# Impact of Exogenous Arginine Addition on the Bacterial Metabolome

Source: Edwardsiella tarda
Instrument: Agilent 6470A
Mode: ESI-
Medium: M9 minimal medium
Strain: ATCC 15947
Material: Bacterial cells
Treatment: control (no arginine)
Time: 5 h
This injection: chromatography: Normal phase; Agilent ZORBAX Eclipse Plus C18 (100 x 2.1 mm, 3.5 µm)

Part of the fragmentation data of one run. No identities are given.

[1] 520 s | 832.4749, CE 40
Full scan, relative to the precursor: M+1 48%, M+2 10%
x:78.9578; h:49
x:96.9683; h:5
x:152.9947; h:100
x:219.1089; h:10
x:253.2169; h:39
x:381.2040; h:50
x:450.2617; h:34

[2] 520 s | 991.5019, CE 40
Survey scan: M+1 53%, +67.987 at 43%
x:78.9577; h:15
x:140.0103; h:5
x:196.0375; h:10
x:218.8505; h:6
x:253.2170; h:100
x:254.2202; h:4
x:450.2622; h:58
x:451.2650; h:4
x:518.2482; h:8
x:923.5163; h:8

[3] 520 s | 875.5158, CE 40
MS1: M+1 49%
x:78.9577; h:30
x:140.0109; h:9
x:152.9952; h:4
x:196.0373; h:17
x:217.9514; h:37
x:227.2011; h:100
x:253.2172; h:99
x:254.2203; h:4
x:424.2463; h:68
x:424.3071; h:5
x:450.2621; h:80
x:450.3287; h:4
x:451.2651; h:6

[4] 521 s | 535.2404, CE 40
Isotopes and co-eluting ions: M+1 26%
x:61.9871; h:46
x:78.9578; h:35
x:140.0109; h:5
x:152.9946; h:27
x:196.0366; h:9
x:217.8342; h:36
x:217.8606; h:8
x:227.2005; h:14
x:253.2171; h:100
x:450.2616; h:44
x:535.2369; h:34

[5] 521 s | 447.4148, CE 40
x:78.9578; h:17
x:96.9050; h:11
x:146.9600; h:50
x:161.0019; h:12
x:174.9551; h:100
x:242.9437; h:34
x:253.2181; h:23
x:270.0722; h:13

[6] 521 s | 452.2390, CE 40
x:78.9578; h:27
x:80.9620; h:4
x:140.0106; h:7
x:196.0372; h:9
x:197.0403; h:5
x:198.0417; h:5
x:227.2010; h:6
x:253.2170; h:64
x:254.2204; h:62
x:255.2233; h:100

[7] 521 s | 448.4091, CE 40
x:73.9278; h:7
x:78.9579; h:33
x:80.0996; h:6
x:88.1230; h:6
x:96.9682; h:13
x:140.0110; h:10
x:152.9950; h:19
x:253.2168; h:100
x:266.9615; h:7
x:281.2486; h:16
x:303.6752; h:7
x:381.2101; h:8

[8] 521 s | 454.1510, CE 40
x:78.9578; h:17
x:152.9947; h:19
x:227.2011; h:100
x:253.2164; h:9
x:254.2204; h:19
x:255.2232; h:28
x:256.2260; h:17
x:257.2298; h:9

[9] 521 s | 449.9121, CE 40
x:78.9578; h:17
x:140.0105; h:5
x:196.0372; h:8
x:253.2171; h:100

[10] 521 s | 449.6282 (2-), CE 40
x:78.9577; h:17
x:140.0107; h:6
x:196.0372; h:8
x:253.2170; h:100

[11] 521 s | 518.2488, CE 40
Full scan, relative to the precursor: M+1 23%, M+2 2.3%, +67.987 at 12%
x:78.9578; h:13
x:140.0104; h:4
x:196.0371; h:9
x:253.2170; h:100
x:450.2623; h:76

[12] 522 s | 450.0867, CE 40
x:78.9578; h:14
x:140.0105; h:4
x:196.0371; h:9
x:253.2172; h:100

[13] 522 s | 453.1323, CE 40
x:78.9578; h:28
x:80.9620; h:8
x:112.9844; h:6
x:140.0104; h:6
x:196.0372; h:7
x:197.0410; h:6
x:198.0414; h:7
x:228.2045; h:5
x:253.2170; h:42
x:254.2205; h:100
x:255.2234; h:74
x:256.2260; h:54

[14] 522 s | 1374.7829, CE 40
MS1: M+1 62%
x:196.0369; h:11
x:253.2169; h:100
x:450.2622; h:54
x:923.5149; h:40

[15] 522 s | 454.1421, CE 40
x:78.9578; h:20
x:80.9621; h:5
x:152.9947; h:21
x:198.0420; h:4
x:227.0320; h:4
x:227.2011; h:100
x:253.2172; h:10
x:254.2203; h:28
x:255.2231; h:36
x:256.2258; h:22
x:257.2284; h:9

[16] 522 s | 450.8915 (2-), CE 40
x:78.9578; h:9
x:140.0106; h:4
x:196.0372; h:10
x:253.2173; h:100
x:254.2204; h:12

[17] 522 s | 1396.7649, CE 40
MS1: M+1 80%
x:196.0375; h:7
x:253.2169; h:100
x:450.2621; h:67
x:923.5157; h:27

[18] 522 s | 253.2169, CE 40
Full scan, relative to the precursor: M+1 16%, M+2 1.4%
x:221.1841; h:1
x:253.2172; h:100

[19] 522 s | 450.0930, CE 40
x:78.9578; h:14
x:140.0106; h:5
x:196.0371; h:9
x:253.2171; h:100

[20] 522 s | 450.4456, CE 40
x:78.9578; h:15
x:140.0106; h:5
x:196.0372; h:10
x:253.2173; h:100
x:254.2206; h:5

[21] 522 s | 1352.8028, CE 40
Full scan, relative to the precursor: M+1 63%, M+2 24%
x:140.0107; h:4
x:196.0371; h:9
x:253.2171; h:100
x:450.2624; h:98

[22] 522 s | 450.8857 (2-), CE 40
x:78.9578; h:9
x:140.0106; h:4
x:196.0372; h:10
x:253.2173; h:100
x:254.2204; h:11

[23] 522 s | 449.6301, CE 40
x:78.9578; h:18
x:140.0108; h:5
x:196.0372; h:8
x:253.2170; h:100

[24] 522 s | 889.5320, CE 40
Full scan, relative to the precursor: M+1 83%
x:78.9579; h:16
x:140.0112; h:6
x:196.0370; h:8
x:224.8456; h:5
x:241.2166; h:100
x:253.2168; h:83
x:253.2443; h:5
x:438.2625; h:64
x:450.2627; h:70
x:451.2667; h:7
x:563.5632; h:4

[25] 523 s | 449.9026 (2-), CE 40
x:78.9578; h:12
x:140.0105; h:5
x:196.0372; h:9
x:253.2172; h:100

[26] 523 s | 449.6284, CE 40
x:78.9578; h:17
x:140.0104; h:5
x:196.0371; h:9
x:253.2170; h:100

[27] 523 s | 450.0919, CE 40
x:78.9578; h:11
x:140.0107; h:4
x:196.0372; h:9
x:253.2173; h:100

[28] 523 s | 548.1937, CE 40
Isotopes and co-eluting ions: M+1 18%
x:78.9578; h:100
x:96.9683; h:8
x:97.9298; h:16
x:112.9543; h:7
x:113.9249; h:15
x:114.9329; h:7
x:139.9647; h:15
x:152.9948; h:71
x:176.8895; h:23
x:177.8972; h:25
x:178.9048; h:12
x:194.8993; h:38
x:203.9359; h:6
x:217.9516; h:11
x:217.9864; h:28
x:233.9224; h:7
x:253.2167; h:34
x:407.2217; h:10
x:471.1436; h:7
x:512.1686; h:9
x:530.1850; h:15
x:548.1924; h:85

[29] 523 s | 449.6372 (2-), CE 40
x:78.9578; h:5
x:196.0374; h:8
x:253.2171; h:100

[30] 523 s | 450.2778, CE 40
x:78.9578; h:11
x:140.0105; h:4
x:196.0372; h:8
x:253.2172; h:100
